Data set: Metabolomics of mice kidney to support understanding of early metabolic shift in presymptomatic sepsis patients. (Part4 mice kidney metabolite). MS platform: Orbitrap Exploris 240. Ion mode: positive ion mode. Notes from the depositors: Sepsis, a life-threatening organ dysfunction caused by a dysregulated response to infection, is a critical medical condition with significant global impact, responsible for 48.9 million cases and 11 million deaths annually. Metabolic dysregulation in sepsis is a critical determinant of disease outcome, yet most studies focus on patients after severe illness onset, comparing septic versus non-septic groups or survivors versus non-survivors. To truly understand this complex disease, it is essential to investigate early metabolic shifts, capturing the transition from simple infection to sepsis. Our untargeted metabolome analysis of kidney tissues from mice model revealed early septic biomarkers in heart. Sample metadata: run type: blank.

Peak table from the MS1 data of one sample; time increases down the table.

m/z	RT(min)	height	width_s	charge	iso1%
215.201	9.27	2.4e5	4	-	-
315.234	9.27	2.2e5	4	-	-
337.216	9.27	2.1e5	4	-	-
375.146	9.27	2.1e5	3	-	-
332.261	9.27	2.1e5	3	-	-
317.248	9.27	1.8e5	3	-	-
123.117	9.27	1.7e5	10	-	-
408.296	9.27	1.7e5	5	-	-
377.254	9.27	1.6e5	4	-	-
600.698	9.27	7.9e4	16	-	-
284.267	9.27	7.6e4	16	-	-
310.238	9.28	3.4e5	3	-	-
645.968	9.28	1.4e5	10	-	-
237.148	9.28	1.2e5	5	-	-
181.086	9.28	1.2e5	4	-	-
179.107	9.28	1.1e5	39	-	-
72.044	9.28	1.1e5	28	-	-
518.813	9.28	1.0e5	12	-	-
225.148	9.28	9.8e4	16	-	-
185.154	9.28	7.0e4	9	-	-
233.190	9.29	4.1e5	3	-	-
87.077	9.29	2.1e5	7	-	-
746.509	9.29	1.5e5	4	-	-
206.089	9.29	1.1e5	265	-	-
282.243	9.29	1.1e5	3	-	-
654.332	9.29	9.0e4	6	-	-
512.795	9.29	8.7e4	10	-	-
330.264	9.31	1.0e5	3	-	-
427.378	9.31	6.6e4	7	-	-
135.117	9.32	8.4e4	7	-	-
295.226	9.32	8.1e4	8	-	-
659.983	9.32	6.3e4	4	-	-
407.337	9.33	2.3e5	3	-	-
645.466	9.33	1.6e5	14	-	-
214.217	9.33	1.5e5	3	-	-
438.379	9.33	1.2e5	16	-	-
253.180	9.33	8.2e4	4	-	-
70.065	9.33	7.2e4	5	-	-
253.142	9.34	6.9e4	3	-	-
476.307	9.35	1.2e5	10	-	-
354.270	9.36	8.7e4	17	-	-
440.358	9.38	9.9e4	3	-	-
249.206	9.38	7.8e4	6	-	-
355.285	9.39	1.3e5	4	-	-
237.185	9.39	9.6e4	11	-	-
473.345	9.40	2.7e5	3	-	-
253.216	9.40	1.9e5	13	-	-
395.277	9.40	1.1e5	5	-	-
488.660	9.40	9.8e4	22	-	-
235.206	9.40	9.7e4	3	-	-
337.272	9.40	9.1e4	10	-	-
154.123	9.40	6.6e4	5	-	-
443.241	9.41	1.9e5	9	-	-
349.181	9.41	1.6e5	7	-	-
371.163	9.41	1.3e5	6	-	-
763.471	9.41	1.2e5	5	2	91
129.055	9.41	8.6e4	5	-	-
441.298	9.41	8.2e4	11	-	-
144.066	9.41	7.4e4	7	-	-
344.226	9.42	3.2e5	9	-	-
293.209	9.42	8.8e4	5	-	-
267.158	9.42	6.6e4	6	-	-
148.097	9.42	6.2e4	5	-	-
719.446	9.43	2.9e5	6	2	83
293.173	9.43	2.8e5	4	-	-
288.217	9.43	1.8e5	4	-	-
413.251	9.43	1.8e5	4	-	-
741.459	9.43	1.5e5	5	2	102
131.961	9.44	1.1e5	107	-	-
109.065	9.44	7.4e4	7	-	-
361.222	9.44	6.8e4	7	-	-
393.310	9.45	3.2e5	3	-	-
364.227	9.45	2.6e5	4	-	-
623.453	9.45	1.6e5	12	2	87
390.358	9.45	1.2e5	12	-	-
268.264	9.45	1.2e5	3	-	-
407.294	9.45	9.6e4	9	-	-
372.892	9.45	8.3e4	11	-	-
298.274	9.45	7.9e4	3	-	-
427.378	9.45	6.5e4	5	-	-
225.184	9.46	9.3e4	5	-	-
469.296	9.46	9.1e4	5	-	-
137.096	9.46	8.2e4	11	-	-
615.456	9.47	3.1e5	18	2	73
517.372	9.47	1.3e5	3	-	-
398.275	9.47	1.3e5	11	-	-
491.308	9.47	1.2e5	4	-	-
601.942	9.47	1.1e5	9	-	-
255.158	9.47	8.8e4	145	-	-
244.227	9.47	7.3e4	5	-	-
380.301	9.47	6.9e4	4	-	-
127.075	9.47	6.7e4	8	-	-
175.090	9.48	1.2e5	41	-	-
89.964	9.50	7.9e4	7	-	-
704.516	9.51	1.4e5	3	-	-
535.335	9.51	1.1e5	34	-	-
281.912	9.51	7.7e4	5	-	-
87.085	9.51	7.4e4	4	-	-
601.440	9.52	2.3e5	9	-	-
660.490	9.52	1.9e5	4	-	-
579.362	9.52	1.1e5	7	-	-
282.204	9.52	9.3e4	25	-	-
111.080	9.52	8.4e4	25	-	-
257.247	9.52	7.7e4	8	-	-
163.075	9.52	7.2e4	6	-	-
185.154	9.52	7.1e4	7	-	-
272.258	9.52	6.9e4	9	-	-
280.225	9.53	2.8e5	6	-	-
125.096	9.53	9.3e4	35	-	-
220.935	9.53	8.7e4	18	-	-
136.989	9.53	7.9e4	11	-	-
143.070	9.53	7.7e4	20	-	-
315.134	9.53	7.2e4	9	-	-
616.462	9.54	2.9e5	5	-	-
223.169	9.54	9.0e4	24	-	-
99.044	9.54	8.6e4	5	-	-
143.107	9.54	6.6e4	5	-	-
269.209	9.55	3.1e5	5	-	-
572.437	9.55	2.3e5	3	-	-
361.222	9.55	2.3e5	4	-	-
264.253	9.55	2.2e5	4	-	-
434.276	9.55	1.8e5	4	-	-
267.268	9.55	1.5e5	61	-	-
441.188	9.55	1.2e5	3	-	-
273.097	9.55	1.2e5	3	-	-
199.133	9.55	9.1e4	5	-	-
528.411	9.56	2.2e5	5	-	-
282.279	9.56	1.5e5	7	-	-
129.055	9.56	1.1e5	82	-	-
570.458	9.56	7.8e4	7	-	-
484.385	9.57	2.6e5	4	-	-
654.332	9.57	1.1e5	15	-	-
488.659	9.57	9.8e4	9	-	-
285.298	9.57	7.0e4	5	-	-
210.110	9.57	6.7e4	6	-	-
308.280	9.58	4.2e5	4	-	-
440.358	9.58	2.9e5	5	-	-
396.332	9.58	2.8e5	4	-	-
352.306	9.58	2.7e5	5	-	-
335.279	9.58	2.4e5	5	-	-
408.253	9.58	2.0e5	9	-	-
469.293	9.58	9.2e4	7	-	-
265.216	9.58	8.4e4	5	-	-
123.055	9.58	8.1e4	11	-	-
261.242	9.58	7.2e4	7	-	-
433.275	9.59	4.0e5	9	2	64
644.495	9.59	2.8e5	3	-	-
99.080	9.59	9.0e4	53	-	-
98.079	9.59	7.8e4	7	-	-
294.920	9.59	7.3e4	14	-	-
724.452	9.61	4.4e5	5	1	35
491.309	9.61	1.3e5	12	-	-
235.206	9.61	9.3e4	6	-	-
298.310	9.61	9.0e4	9	-	-
239.200	9.61	8.6e4	6	-	-
411.262	9.61	8.3e4	4	-	-
298.274	9.62	1.6e5	7	-	-
293.209	9.62	1.2e5	3	-	-
370.332	9.62	1.1e5	3	-	-
446.775	9.62	1.0e5	9	-	-
72.044	9.62	8.9e4	7	-	-
744.453	9.62	8.4e4	9	-	-
341.172	9.63	3.0e5	4	-	-
250.178	9.63	2.3e5	9	-	-
768.478	9.63	1.8e5	3	-	-
452.280	9.63	1.8e5	10	1	47
320.243	9.63	1.8e5	6	-	-
280.264	9.63	1.0e5	7	-	-
392.314	9.63	9.8e4	3	-	-
548.452	9.63	9.5e4	8	-	-
105.070	9.63	8.9e4	3	-	-
144.066	9.63	8.8e4	165	-	-
241.216	9.64	2.0e5	13	-	-
291.195	9.64	7.9e4	49	-	-
244.191	9.64	7.7e4	45	-	-
183.174	9.64	6.9e4	8	-	-
268.227	9.64	6.1e4	5	-	-
387.274	9.65	2.2e5	5	-	-
579.427	9.65	1.5e5	13	2	78
298.347	9.65	1.3e5	6	-	-
835.605	9.65	1.2e5	120	-	-
375.290	9.66	3.6e5	4	-	-
593.443	9.66	3.0e5	14	-	-
443.241	9.66	1.2e5	3	-	-
397.304	9.67	3.0e5	4	2	39
386.136	9.67	9.8e4	5	-	-
285.298	9.67	8.7e4	82	-	-
215.126	9.67	7.4e4	9	-	-
139.112	9.68	2.1e5	7	-	-
199.133	9.68	1.9e5	7	-	-
541.336	9.68	1.6e5	9	-	-
332.279	9.68	1.4e5	6	-	-
295.226	9.68	8.6e4	7	-	-
253.142	9.68	7.7e4	38	-	-
301.216	9.69	1.6e5	4	-	-
441.330	9.69	1.2e5	3	-	-
125.032	9.69	1.0e5	5	-	-
557.348	9.69	9.9e4	107	-	-
497.309	9.69	9.6e4	8	-	-
675.419	9.69	8.9e4	4	-	-
600.698	9.69	8.6e4	10	-	-
495.224	9.69	7.2e4	10	-	-
121.101	9.70	1.3e5	51	-	-
163.075	9.70	8.3e4	44	-	-
624.236	9.70	7.7e4	16	-	-
172.170	9.70	6.6e4	7	-	-
253.179	9.71	6.7e4	7	-	-
325.178	9.73	2.7e5	7	-	-
557.414	9.73	1.5e5	10	2	68
67.054	9.73	7.0e4	10	-	-
154.123	9.73	6.9e4	11	-	-
281.912	9.73	6.8e4	4	-	-
702.415	9.73	6.3e4	3	-	-
540.332	9.74	4.4e5	9	-	-
372.347	9.74	3.9e5	4	-	-
394.329	9.74	3.1e5	4	-	-
593.944	9.74	1.9e5	16	-	-
177.112	9.74	1.9e5	5	-	-
71.049	9.74	1.4e5	3	-	-
70.073	9.74	1.3e5	6	-	-
503.822	9.74	1.1e5	33	-	-
391.315	9.74	9.8e4	3	-	-
440.268	9.74	8.3e4	9	-	-
332.291	9.74	7.1e4	22	-	-
496.306	9.75	2.8e5	10	-	-
290.926	9.75	1.0e5	83	-	-
467.875	9.75	7.5e4	28	-	-
103.075	9.75	6.6e4	8	-	-
225.185	9.75	6.1e4	12	-	-
449.318	9.76	2.1e5	3	-	-
267.231	9.76	1.1e5	9	-	-
99.044	9.76	1.1e5	92	-	-
70.065	9.76	1.0e5	81	-	-
307.261	9.77	8.8e4	4	-	-
150.112	9.77	5.9e4	7	-	-
343.296	9.78	2.1e5	9	-	-
315.253	9.78	7.2e4	7	-	-
287.269	9.78	7.0e4	4	-	-
267.194	9.79	2.2e5	5	-	-
350.326	9.79	6.2e4	7	-	-
183.174	9.80	9.3e4	11	-	-
281.211	9.80	7.1e4	6	-	-
87.084	9.81	4.0e5	24	-	-
227.201	9.81	2.8e5	5	-	-
406.121	9.81	2.2e5	4	-	-
209.190	9.81	1.7e5	5	-	-
244.227	9.81	1.0e5	24	-	-
123.055	9.81	8.2e4	100	-	-
237.185	9.81	7.7e4	32	-	-
187.133	9.81	6.9e4	6	-	-
119.086	9.81	6.5e4	6	-	-
153.127	9.81	6.1e4	6	-	-
215.164	9.81	5.2e4	3	-	-
579.361	9.82	7.6e4	5	-	-
233.190	9.82	7.5e4	7	-	-
185.154	9.82	6.4e4	6	-	-
659.481	9.82	6.0e4	9	-	-
206.988	9.82	5.1e4	5	-	-
535.400	9.84	1.3e5	13	2	69
600.698	9.84	7.1e4	5	-	-
207.159	9.84	6.7e4	10	-	-
299.222	9.85	1.1e5	3	-	-
240.232	9.85	1.1e5	5	-	-
512.795	9.85	8.9e4	8	-	-
193.122	9.85	7.5e4	33	-	-
97.101	9.85	6.7e4	17	-	-
383.141	9.86	1.8e5	3	-	-
339.214	9.86	1.0e5	3	-	-
491.309	9.86	9.4e4	12	-	-
300.290	9.86	8.3e4	11	-	-
242.248	9.86	6.9e4	3	-	-
214.217	9.87	1.9e5	4	-	-
158.964	9.87	8.0e4	13	-	-
257.248	9.87	7.5e4	22	-	-
285.206	9.87	6.7e4	9	-	-
631.894	9.87	6.7e4	5	-	-
301.238	9.88	1.7e5	3	-	-
127.075	9.88	7.6e4	20	-	-
287.149	9.88	7.1e4	24	-	-
88.022	9.88	6.1e4	17	-	-
700.428	9.88	5.7e4	4	-	-
495.224	9.89	6.6e4	17	-	-
455.288	9.89	5.5e4	5	-	-
89.085	9.90	7.7e4	35	-	-
315.253	9.90	7.2e4	4	-	-
113.096	9.90	7.1e4	8	-	-
196.126	9.90	5.9e4	10	-	-
311.220	9.91	1.8e5	5	-	-
571.931	9.91	1.6e5	21	-	-
289.237	9.91	1.6e5	6	-	-
355.246	9.91	9.9e4	3	-	-
246.863	9.91	8.3e4	132	-	-
211.094	9.91	6.3e4	17	-	-
172.170	9.91	6.2e4	7	-	-
670.233	9.91	6.1e4	12	-	-
168.102	9.91	5.7e4	4	-	-
158.118	9.91	5.6e4	4	-	-
513.388	9.92	1.3e5	10	2	46
276.290	9.92	9.8e4	3	-	-
197.154	9.92	8.2e4	38	-	-
659.480	9.94	1.1e5	3	-	-
143.070	9.94	8.2e4	27	-	-
293.210	9.94	7.0e4	6	-	-
614.448	9.95	1.5e5	4	-	-
333.264	9.95	9.5e4	3	-	-
455.262	9.95	8.3e4	5	-	-
135.117	9.95	8.1e4	84	-	-
624.236	9.95	6.6e4	6	-	-
556.442	9.95	6.5e4	12	-	-
245.051	9.95	6.3e4	18	-	-
215.126	9.95	6.0e4	9	-	-
197.117	9.95	5.6e4	7	-	-
285.242	9.96	3.2e5	7	-	-
571.429	9.96	2.4e5	18	-	-
329.211	9.96	1.9e5	5	-	-
243.196	9.96	1.7e5	9	-	-
356.352	9.96	1.5e5	3	-	-
237.221	9.96	1.1e5	24	-	-
386.136	9.96	8.9e4	30	-	-
369.384	9.96	8.1e4	12	-	-
323.916	9.96	7.3e4	24	-	-
532.710	9.96	6.1e4	13	-	-
684.204	9.96	5.3e4	5	-	-
570.421	9.97	1.4e5	3	-	-
207.159	9.97	6.3e4	5	-	-
394.316	9.98	8.8e4	3	-	-
185.154	9.98	6.8e4	6	-	-
591.496	9.98	5.9e4	11	-	-
297.082	9.99	4.1e5	4	-	-
445.120	9.99	4.0e5	4	1	36
480.158	9.99	4.0e5	4	-	-
223.064	9.99	2.9e5	4	-	-
481.158	9.99	2.1e5	4	-	-
167.055	9.99	2.0e5	4	-	-
526.395	9.99	1.5e5	4	-	-
438.343	9.99	1.2e5	3	-	-
482.369	9.99	1.1e5	3	-	-
482.155	9.99	1.1e5	3	-	-
361.222	9.99	7.7e4	13	-	-
469.329	9.99	7.3e4	45	-	-
609.881	9.99	5.8e4	5	-	-
358.241	10.00	1.5e5	7	-	-
299.062	10.00	8.2e4	3	-	-
440.268	10.00	7.3e4	18	-	-
363.196	10.00	7.0e4	5	-	-
579.362	10.01	7.6e4	16	-	-
526.431	10.01	7.0e4	6	-	-
287.269	10.02	7.4e4	11	-	-
517.779	10.02	6.7e4	5	-	-
154.123	10.02	6.6e4	11	-	-
631.394	10.02	6.5e4	4	-	-
289.274	10.02	6.4e4	23	-	-
359.243	10.03	8.2e4	21	-	-
325.235	10.03	8.0e4	3	-	-
183.174	10.03	7.5e4	8	-	-
601.375	10.03	7.4e4	12	-	-
210.110	10.03	7.1e4	28	-	-
103.050	10.03	5.4e4	7	-	-
174.962	10.03	5.2e4	7	-	-
367.251	10.04	1.7e5	5	-	-
400.342	10.04	1.4e5	4	-	-
326.147	10.04	6.1e4	9	-	-
158.118	10.04	5.7e4	5	-	-
353.230	10.06	3.7e5	9	1	19
294.240	10.06	3.2e5	5	-	-
141.001	10.06	6.9e4	11	-	-
477.803	10.06	6.4e4	3	-	-
549.416	10.07	2.1e5	16	-	-
398.232	10.07	1.1e5	3	-	-
491.374	10.07	8.8e4	8	-	-
348.275	10.07	7.9e4	7	-	-
427.378	10.07	7.3e4	6	-	-
109.065	10.07	6.7e4	40	-	-
129.091	10.07	6.4e4	5	-	-
67.054	10.07	6.3e4	11	-	-
446.802	10.07	6.3e4	22	-	-
782.570	10.07	6.2e4	7	-	-
350.947	10.07	5.9e4	5	-	-
184.133	10.07	5.5e4	9	-	-
103.075	10.07	4.8e4	6	-	-
309.240	10.08	1.4e5	22	-	-
535.335	10.08	7.7e4	5	-	-
113.096	10.08	6.3e4	12	-	-
253.180	10.09	1.0e5	152	-	-
365.303	10.09	7.7e4	10	-	-
308.280	10.09	6.7e4	8	-	-
587.868	10.10	7.8e4	15	-	-
361.222	10.10	5.9e4	8	-	-
301.238	10.11	8.4e4	3	-	-
125.032	10.11	8.2e4	27	-	-
267.158	10.11	4.9e4	9	-	-
229.143	10.11	4.8e4	7	-	-
549.918	10.12	1.3e5	20	-	-
469.296	10.12	8.4e4	12	-	-
313.311	10.12	7.0e4	4	-	-
225.185	10.13	7.0e4	18	-	-
150.112	10.13	6.5e4	18	-	-
672.411	10.13	6.0e4	5	-	-
360.363	10.14	1.8e5	4	-	-
103.050	10.14	7.5e4	7	-	-
